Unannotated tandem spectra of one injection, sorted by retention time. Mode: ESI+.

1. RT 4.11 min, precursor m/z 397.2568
strong (>30%): 208.0957 335.2566 395.2399 397.2554
medium (5-30%): 105.0682 133.1003 135.0841 145.1032 173.0932 190.0867 336.2588 379.2505 395.2017 395.2767

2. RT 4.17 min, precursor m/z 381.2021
strong (>30%): 166.0492 222.1118
medium (5-30%): 180.0647 204.1014 223.1148

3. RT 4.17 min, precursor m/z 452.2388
strong (>30%): 222.1123
medium (5-30%): 166.0488 204.1014 223.1145
weak (<5%): 157.1004

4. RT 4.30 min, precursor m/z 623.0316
strong (>30%): 477.9888 540.0052 558.0159 623.0316
medium (5-30%): 289.9427 331.9526 351.9612 353.9560 393.9701 413.9767 415.9726 455.9877 475.9944 541.0090

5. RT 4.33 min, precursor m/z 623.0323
strong (>30%): 477.9890 540.0059 558.0155 623.0312
medium (5-30%): 289.9438 331.9537 351.9611 393.9703 413.9758 415.9731 455.9872 457.9822 475.9931 541.0074

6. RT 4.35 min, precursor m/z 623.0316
strong (>30%): 477.9890 540.0054 558.0162 623.0305
medium (5-30%): 289.9440 331.9529 351.9595 393.9700 413.9760 415.9730 455.9865 457.9820 475.9937 541.0087

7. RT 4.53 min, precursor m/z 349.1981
strong (>30%): 349.1967
medium (5-30%): 105.0716 109.1011 120.0815 121.0981 135.1134 136.0812 169.0993 175.1461 183.1354 251.1833 272.1991 304.2271 333.2052

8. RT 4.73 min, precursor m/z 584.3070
strong (>30%): 288.1813
medium (5-30%): 160.0618 178.0727 270.1707 289.1842 584.3091

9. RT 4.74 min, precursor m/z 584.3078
strong (>30%): 288.1814
medium (5-30%): 160.0625 178.0713 270.1709 289.1844 584.3096

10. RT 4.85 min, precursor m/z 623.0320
strong (>30%): 477.9884 540.0055 558.0159 623.0307
medium (5-30%): 289.9427 331.9538 351.9596 393.9709 413.9771 415.9713 455.9867 457.9800 475.9930 541.0093

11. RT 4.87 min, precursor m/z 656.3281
strong (>30%): 270.1763 288.1845 367.2441
medium (5-30%): 160.0564 178.0729 212.0921 251.1299 271.1725 293.2038 296.1702 309.2016 349.1959 350.1951 656.3231

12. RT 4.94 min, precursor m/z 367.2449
strong (>30%): 367.2457
medium (5-30%): 95.0859 105.0722 123.1118 138.0918 145.0992 162.0955 175.1478 177.1271 193.1205 201.1611 221.1150 365.2297 365.2703

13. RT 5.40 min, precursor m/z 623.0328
strong (>30%): 477.9889 540.0052 558.0155 623.0314
medium (5-30%): 289.9424 331.9534 351.9591 393.9691 413.9764 415.9724 455.9884 457.9829 475.9941 541.0097

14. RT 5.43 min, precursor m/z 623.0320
strong (>30%): 477.9893 540.0056 623.0312
medium (5-30%): 289.9443 331.9531 351.9608 393.9710 413.9766 415.9716 455.9876 457.9823 475.9930 541.0091 558.0166

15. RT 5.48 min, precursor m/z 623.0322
strong (>30%): 477.9891 540.0051 558.0156 623.0312
medium (5-30%): 289.9426 331.9523 351.9591 393.9694 413.9753 415.9713 455.9864 457.9825 475.9920 541.0068

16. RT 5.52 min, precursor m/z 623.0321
strong (>30%): 477.9892 540.0060 558.0165 623.0325
medium (5-30%): 289.9421 331.9522 351.9589 393.9709 413.9772 415.9723 455.9876 457.9825 475.9922 541.0089

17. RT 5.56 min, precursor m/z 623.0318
strong (>30%): 477.9887 540.0057 558.0155 623.0314
medium (5-30%): 289.9417 331.9534 351.9602 393.9711 413.9765 415.9700 455.9858 457.9792 475.9933 541.0085

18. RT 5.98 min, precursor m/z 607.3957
strong (>30%): 315.1920
medium (5-30%): 316.1950 317.2056

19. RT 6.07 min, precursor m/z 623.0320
strong (>30%): 477.9888 540.0056 623.0315
medium (5-30%): 331.9537 351.9585 393.9696 413.9773 415.9727 455.9869 457.9836 475.9918 541.0077 558.0151 621.4161

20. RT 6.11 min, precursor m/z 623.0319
strong (>30%): 477.9897 540.0060 558.0168 623.0316
medium (5-30%): 289.9437 331.9536 351.9607 393.9701 413.9767 415.9718 455.9872 457.9825 475.9927 541.0082

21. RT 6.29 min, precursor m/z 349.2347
strong (>30%): 349.2337
medium (5-30%): 98.9875 105.0695 121.0988 129.0709 131.0845 137.0627 161.0316 182.1037 195.1150 228.1463 288.2521 333.2406 347.2138

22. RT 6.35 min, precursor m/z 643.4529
strong (>30%): 349.2342
medium (5-30%): 317.2074 347.2180 347.2564 350.2380
weak (<5%): 351.2437

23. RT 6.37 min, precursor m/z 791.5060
strong (>30%): 497.2865
medium (5-30%): 184.0742 317.2079 349.2335 371.2182 465.2951 467.3179 498.2923 499.2990
weak (<5%): 99.0806 229.1396 345.2010 377.2357 494.3541

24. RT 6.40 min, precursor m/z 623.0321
strong (>30%): 477.9897 540.0058 558.0170 623.0319
medium (5-30%): 331.9542 351.9587 393.9693 413.9763 415.9725 455.9868 475.9935 541.0090 547.2338 607.2555

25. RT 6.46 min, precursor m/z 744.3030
strong (>30%): 460.2249 492.2520 505.2229 520.2491 521.2493 531.2412 591.2631 744.3098
medium (5-30%): 184.0735 461.2215 493.2560 519.2421 559.2405 592.2668

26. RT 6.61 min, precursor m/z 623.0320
strong (>30%): 477.9881 540.0054 623.0316
medium (5-30%): 289.9433 331.9521 351.9603 393.9697 413.9771 415.9740 455.9875 457.9839 475.9936 541.0085 558.0164

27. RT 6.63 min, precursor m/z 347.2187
strong (>30%): 179.1425 347.2184
medium (5-30%): 95.0826 123.0824 147.1181 159.0786 180.1485
weak (<5%): 135.0832 145.1035 149.1355 293.2164 302.1745

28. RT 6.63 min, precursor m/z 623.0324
strong (>30%): 477.9876 540.0056 558.0166 623.0315
medium (5-30%): 331.9545 351.9601 393.9704 413.9776 415.9732 455.9855 457.9814 475.9940 541.0087
weak (<5%): 373.9626

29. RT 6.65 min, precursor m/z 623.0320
strong (>30%): 477.9890 540.0052 558.0159 623.0319
medium (5-30%): 331.9543 351.9608 393.9709 413.9774 415.9720 455.9879 475.9933 541.0074 545.2150 607.2548

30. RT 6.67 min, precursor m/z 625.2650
strong (>30%): 622.0283 623.0306
medium (5-30%): 393.9707 477.9897 540.0056 547.2308 548.2368 558.0179 575.2274 607.2534 623.2485 625.2645
weak (<5%): 475.9932 541.0058

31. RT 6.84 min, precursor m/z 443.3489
strong (>30%): 443.3445
medium (5-30%): 133.1013 135.1172 147.1174 157.1013 159.1157 173.0968 175.1120 197.1319 199.1470 285.1833 315.2315 425.3070 425.3403

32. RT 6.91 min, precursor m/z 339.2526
strong (>30%): 293.2086 294.2166
medium (5-30%): 105.0686 109.1038 151.1095 189.1285 196.1856 201.1673 208.1302 209.1325 211.1566 247.2135 275.1952 295.2101

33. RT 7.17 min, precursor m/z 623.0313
strong (>30%): 477.9887 540.0056 558.0160 623.0322
medium (5-30%): 289.9430 331.9523 351.9608 393.9705 413.9783 415.9718 455.9882 457.9827 475.9943 541.0090

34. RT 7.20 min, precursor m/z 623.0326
strong (>30%): 477.9882 540.0060 558.0166 623.0331
medium (5-30%): 331.9533 351.9590 393.9703 413.9769 415.9731 455.9881 475.9931 541.0093 545.2162 581.2742

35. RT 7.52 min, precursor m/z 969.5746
strong (>30%): 969.5769
medium (5-30%): 713.3408
weak (<5%): 187.1105 227.1307 275.1993 291.1947 313.2619 471.3466 495.3481 507.4066 508.4054 518.3412 591.2580 967.5266

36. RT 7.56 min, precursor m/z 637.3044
strong (>30%): 337.0224 393.0855 552.2728 581.2433
medium (5-30%): 479.2424 525.1799 537.2527 551.2635 553.2767 579.2577 582.2454 607.2474 635.2869 637.3040

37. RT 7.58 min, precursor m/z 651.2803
strong (>30%): 651.2800
medium (5-30%): 591.2603 592.2617 593.2743 594.2791
weak (<5%): 133.1001 447.2156 460.2218 461.2298 493.2535 533.2532 575.2594 595.2812 635.2867

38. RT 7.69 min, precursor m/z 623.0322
strong (>30%): 477.9894 540.0059 558.0159 623.0312
medium (5-30%): 184.0732 331.9541 351.9614 393.9709 413.9770 415.9723 455.9874 457.9827 475.9929 541.0096

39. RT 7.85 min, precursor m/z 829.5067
strong (>30%): 184.0724 519.2948 703.4044 743.4364 744.4396 783.4655 829.5066
medium (5-30%): 313.2724 335.2604 507.4100 704.4005 784.4688 811.5056 827.5096

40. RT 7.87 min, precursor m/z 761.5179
strong (>30%): 189.1122 411.3618 429.3721 430.3763
medium (5-30%): 125.0961 171.1023 297.1331 315.1433 412.3659
weak (<5%): 431.3788

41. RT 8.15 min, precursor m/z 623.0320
strong (>30%): 477.9893 540.0045 558.0165 623.0305
medium (5-30%): 289.9425 331.9533 351.9592 393.9701 413.9767 415.9729 455.9866 457.9806 475.9931 541.0093

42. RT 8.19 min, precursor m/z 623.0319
strong (>30%): 477.9890 540.0063 558.0162 623.0314
medium (5-30%): 289.9441 331.9538 351.9611 393.9720 413.9753 415.9732 455.9866 457.9836 475.9927 541.0077

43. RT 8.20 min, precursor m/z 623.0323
strong (>30%): 477.9895 540.0059 558.0162 623.0314
medium (5-30%): 290.9277 331.9540 351.9591 393.9703 413.9762 415.9722 455.9867 457.9827 475.9939 541.0077

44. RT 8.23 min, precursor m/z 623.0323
strong (>30%): 477.9884 540.0062 558.0162 623.0314
medium (5-30%): 289.9432 331.9546 351.9601 373.9634 393.9690 413.9788 415.9727 455.9883 475.9932 541.0079

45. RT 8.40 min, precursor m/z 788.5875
strong (>30%): 184.0722 210.1123 228.1218
medium (5-30%): 138.0908 155.1066 182.1194 229.1225 274.2511 278.2491 290.2470 300.2903 308.2559 593.2728 594.2745

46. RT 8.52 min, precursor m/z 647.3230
strong (>30%): 647.3214
medium (5-30%): 459.2164 460.2223 533.2529 534.2561 587.3019 588.3047 592.2689 593.2730 594.2767 645.4918
weak (<5%): 235.1312 532.2483 535.2657

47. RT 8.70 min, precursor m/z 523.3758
strong (>30%): 505.3648 506.3669
medium (5-30%): 149.0969 191.1061 250.1433 251.1479 278.1371 296.1462 521.3986 523.3752
weak (<5%): 190.1214 507.3734 520.4009

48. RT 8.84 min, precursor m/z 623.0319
strong (>30%): 477.9900 540.0064 558.0165 623.0321
medium (5-30%): 331.9544 351.9605 393.9706 413.9772 415.9726 455.9879 457.9814 475.9944 541.0080
weak (<5%): 289.9439

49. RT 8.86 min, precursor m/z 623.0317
strong (>30%): 477.9889 540.0060 558.0162 623.0316
medium (5-30%): 289.9431 331.9535 351.9594 393.9703 413.9765 415.9725 455.9862 457.9820 475.9929 541.0088

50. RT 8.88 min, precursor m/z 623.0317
strong (>30%): 477.9902 540.0059 558.0162 623.0314
medium (5-30%): 289.9427 331.9548 351.9596 393.9716 413.9765 415.9724 455.9882 457.9817 475.9944 541.0085

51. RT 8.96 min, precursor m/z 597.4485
strong (>30%): 411.3623 597.4481
medium (5-30%): 412.3634 487.3788
weak (<5%): 131.0877 175.1498 187.1507 195.0966 197.1345 253.1949 312.3215 317.2159 443.3540 488.3803

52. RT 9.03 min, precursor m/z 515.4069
strong (>30%): 193.1202
medium (5-30%): 147.0436 194.1230 237.1096 247.0605

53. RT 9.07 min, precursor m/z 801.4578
strong (>30%): 492.1749
medium (5-30%): 184.0727 432.1610 433.1608 460.1572 472.1506 493.1707 522.1951 533.2549 592.2579 593.2749 594.2821 799.5267 801.4618

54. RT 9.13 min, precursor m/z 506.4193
strong (>30%): 167.0689 205.0857
medium (5-30%): 95.0871 141.0542 165.0535 191.0721 191.1061 195.0664 201.0877 205.1212 215.1100 219.1017 233.1188 429.3392

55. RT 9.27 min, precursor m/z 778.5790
strong (>30%): 184.0725 778.5781
weak (<5%): 165.0909 185.0762 341.3060

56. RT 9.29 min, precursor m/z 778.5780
strong (>30%): 184.0729 778.5805
weak (<5%): 135.1107 151.0731 161.1318 173.1320 185.0756 185.1307 775.5299 776.5485

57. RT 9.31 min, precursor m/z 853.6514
strong (>30%): 334.1670 352.1761
medium (5-30%): 260.1675 270.1492 288.1636 306.1673 316.1534 335.1645 350.1644 353.1825 426.2465 464.3027 519.3547 853.6474

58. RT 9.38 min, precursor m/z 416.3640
strong (>30%): 151.0752
medium (5-30%): 150.0683 152.0786 177.0891 191.1086 192.1111 416.3654
weak (<5%): 164.0806 205.1272

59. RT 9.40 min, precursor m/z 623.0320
strong (>30%): 477.9873 540.0048 558.0159 623.0296
medium (5-30%): 289.9377 331.9547 351.9588 393.9704 413.9767 415.9706 455.9864 457.9844 475.9916 541.0058

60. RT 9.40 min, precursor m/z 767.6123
strong (>30%): 308.1493
medium (5-30%): 234.1485 244.1380 251.0924 252.0930 262.1434 280.1486 290.1400 291.1314 306.1303 309.1536 326.1588 765.5365 767.6052

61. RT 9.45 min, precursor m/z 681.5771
strong (>30%): 262.1084 264.1239 280.1166 282.1310
medium (5-30%): 119.0855 135.1147 150.0884 173.1288 190.1281 192.1383 220.0910 234.1077 236.1284 679.4875

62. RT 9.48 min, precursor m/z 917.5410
strong (>30%): 520.2465 593.2775 915.6004
medium (5-30%): 519.2384 533.2523 548.2796 575.2762 592.2670 594.2687 605.2297 659.3571 759.4161 786.4770 917.5417

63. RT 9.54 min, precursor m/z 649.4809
strong (>30%): 649.4773
medium (5-30%): 204.1105 468.3584
weak (<5%): 185.0563 187.1464 191.1803 200.0825 205.1168 222.1161 227.1796 257.1075 381.2022 469.3622 470.3577

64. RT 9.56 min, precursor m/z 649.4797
strong (>30%): 649.4796
medium (5-30%): 204.1101 468.3558 469.3589 495.2721
weak (<5%): 107.0860 200.0813 222.1206 243.1028 297.2315 439.2119 470.3628 551.3235 647.4828

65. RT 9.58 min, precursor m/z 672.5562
strong (>30%): 165.0910 177.0879 181.1216
medium (5-30%): 166.0946 178.0894 182.1259 193.1206 203.1062 205.1222 217.1229 265.1779 337.2325 427.3563 429.3735

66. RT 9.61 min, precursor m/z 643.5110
strong (>30%): 177.0886 193.1197 337.2327
medium (5-30%): 178.0875 194.1235 265.1750 305.2493 338.2380 355.2460 497.3830
weak (<5%): 191.1034 209.1525 641.5051

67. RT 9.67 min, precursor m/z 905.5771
strong (>30%): 567.2582 626.2751 627.2786 628.2852 905.5724
medium (5-30%): 533.2509 568.2626 592.2735 593.2742 595.2483 629.2855 885.5546 886.5402 903.5582

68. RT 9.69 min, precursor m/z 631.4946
strong (>30%): 474.3138 475.3194 530.3741 586.4415
medium (5-30%): 418.2494 419.2570 531.3789 587.4415
weak (<5%): 335.2637 362.1961 476.3218

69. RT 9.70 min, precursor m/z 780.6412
strong (>30%): 391.2585 521.3864
medium (5-30%): 184.0687 251.1364 392.2707 393.2725 409.2715 410.2618 411.3599 522.3992 577.4537 623.4599 735.5781 736.5914

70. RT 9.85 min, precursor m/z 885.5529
strong (>30%): 533.2549 592.2706 593.2758 594.2779 867.5400 885.5519
medium (5-30%): 534.2578 595.2836 868.5511 869.5524
weak (<5%): 662.6114

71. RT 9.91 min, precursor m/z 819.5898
strong (>30%): 262.2537 280.2631 356.3497 636.5939 637.5922 819.5987
medium (5-30%): 175.1071 263.2308 263.2580 298.2720 431.2609 654.6047 655.6243 801.5897

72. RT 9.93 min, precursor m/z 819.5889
strong (>30%): 298.2773 636.5853 637.5936 801.5740 819.5894
medium (5-30%): 119.0846 262.2497 263.2504 280.2607 449.3323 618.5833 655.6023 802.5856 803.5731

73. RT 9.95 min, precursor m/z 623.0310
strong (>30%): 477.9892 540.0065 558.0146 623.0321
medium (5-30%): 269.9406 290.9318 331.9478 393.9697 413.9739 415.9731 455.9928 475.9886 519.9955 541.0078

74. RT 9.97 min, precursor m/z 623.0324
strong (>30%): 475.9936 477.9876 540.0041 558.0156 623.0299
medium (5-30%): 289.9412 331.9532 351.9621 393.9696 413.9739 415.9740 455.9872 477.0059 541.0068

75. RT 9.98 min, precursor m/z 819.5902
strong (>30%): 295.1291 313.2167 801.5783 819.5943
medium (5-30%): 267.2118 364.2046 377.2070 378.2141 395.2161 447.2898 463.2765 583.3823 636.5937 802.5710

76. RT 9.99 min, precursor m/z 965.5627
strong (>30%): 611.2109 612.2156 627.2343 655.2413 656.2377 686.2570 687.2624 688.2609 965.5657
medium (5-30%): 568.2267 594.2069 595.2126 613.2277 628.2473

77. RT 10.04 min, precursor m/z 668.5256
strong (>30%): 163.1108 339.1578 605.4590
medium (5-30%): 107.0881 147.1134 269.1111 271.1657 313.1819 314.1845 606.4581 607.4698 622.0203 623.4595 624.4677

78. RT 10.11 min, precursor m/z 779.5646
strong (>30%): 184.0751 779.5680
medium (5-30%): 97.0222 123.1214 145.0947 203.0652 235.1036 285.2256 497.3082 498.3153 499.3143 523.3235 524.3203
weak (<5%): 286.2677

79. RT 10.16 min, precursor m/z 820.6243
strong (>30%): 820.6234
medium (5-30%): 124.0894 204.1191 262.2600 313.2252 366.2139 661.4510 703.4951 801.5601
weak (<5%): 184.0707 365.2440 386.3025 479.3442 624.0539

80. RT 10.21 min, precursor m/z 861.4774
strong (>30%): 583.2543 861.4839
medium (5-30%): 137.1239 159.1213 163.1147 225.0463 249.0007 300.0873 359.0365 434.0980 584.2386 605.2380 606.2303 780.6065

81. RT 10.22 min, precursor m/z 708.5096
strong (>30%): 495.2649 551.3271 552.3301 607.3894 608.3928 663.4520
medium (5-30%): 439.2028 496.2700 497.2712 609.3961 664.4548 665.4550
weak (<5%): 553.3311

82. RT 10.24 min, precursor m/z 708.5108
strong (>30%): 495.2651 496.2686 551.3277 552.3316 607.3904 608.3933 663.4528
medium (5-30%): 439.2029 553.3337 609.3980 664.4572
weak (<5%): 440.2051 497.2718 665.4601

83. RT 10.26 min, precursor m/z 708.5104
strong (>30%): 495.2649 496.2680 551.3271 552.3305 607.3898 608.3936 663.4518
medium (5-30%): 439.2021 497.2713 553.3325 609.3957 664.4565
weak (<5%): 440.2078 665.4588

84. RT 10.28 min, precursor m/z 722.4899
strong (>30%): 495.2653 496.2662 551.3290 552.3287 607.3907 685.4344
medium (5-30%): 439.2066 440.2096 553.3308 608.3972 663.4514 664.4479 665.4604 686.4427

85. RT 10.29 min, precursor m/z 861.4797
strong (>30%): 861.4719
medium (5-30%): 583.2504 605.2299
weak (<5%): 151.0826 156.1339 281.1470 313.2638 323.1982 333.1413 353.2689 584.2393 606.2341 607.2328 639.4960

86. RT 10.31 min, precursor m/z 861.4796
strong (>30%): 861.4855
medium (5-30%): 270.9958 323.1966 582.2316 583.2510 584.2529 605.2350
weak (<5%): 159.1194 301.2118 447.2748 511.3806 606.2415 607.2363 640.5203

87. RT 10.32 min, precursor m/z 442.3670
strong (>30%): 176.0697 442.3654
medium (5-30%): 153.0918 167.0365 177.0810 188.9692 253.1922 298.2195 347.2934
weak (<5%): 128.0608 140.0674 175.0293 227.0234 284.1899

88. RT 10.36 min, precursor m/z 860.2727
strong (>30%): 175.1513 205.1288 208.0643 223.0661 225.1330 245.1109 299.0564 356.0738 536.9977 541.2253 583.2662 605.2352 606.2358 625.2615

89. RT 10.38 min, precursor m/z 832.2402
strong (>30%): 167.0554 239.0947 299.0614 355.0699 356.0697 359.0285
medium (5-30%): 225.0419 240.0941 285.0095 300.0619 357.0644 373.0797 415.0345 429.0868

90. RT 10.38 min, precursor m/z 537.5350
strong (>30%): 282.2769
medium (5-30%): 281.2927 283.2795 299.3028

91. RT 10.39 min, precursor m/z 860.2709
strong (>30%): 95.0886 107.0912 149.1325 155.0745 259.2020 323.1974 339.2890 583.2588 584.2247 605.2468 606.2334 625.2673
medium (5-30%): 270.9905 355.0776

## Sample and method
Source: Atta texana
MS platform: maXis
Study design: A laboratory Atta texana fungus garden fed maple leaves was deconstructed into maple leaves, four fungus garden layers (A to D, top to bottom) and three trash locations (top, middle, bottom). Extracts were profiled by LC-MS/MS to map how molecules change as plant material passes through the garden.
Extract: dichloromethane-methanol (2:1)
Setting: fungus garden layer A
Material: fungus garden
Method: C18 reversed phase LC, maXis Q-TOF, ESI positive
Study: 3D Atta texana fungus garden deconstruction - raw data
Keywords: Atta texana, Fungus-growing Atta texana
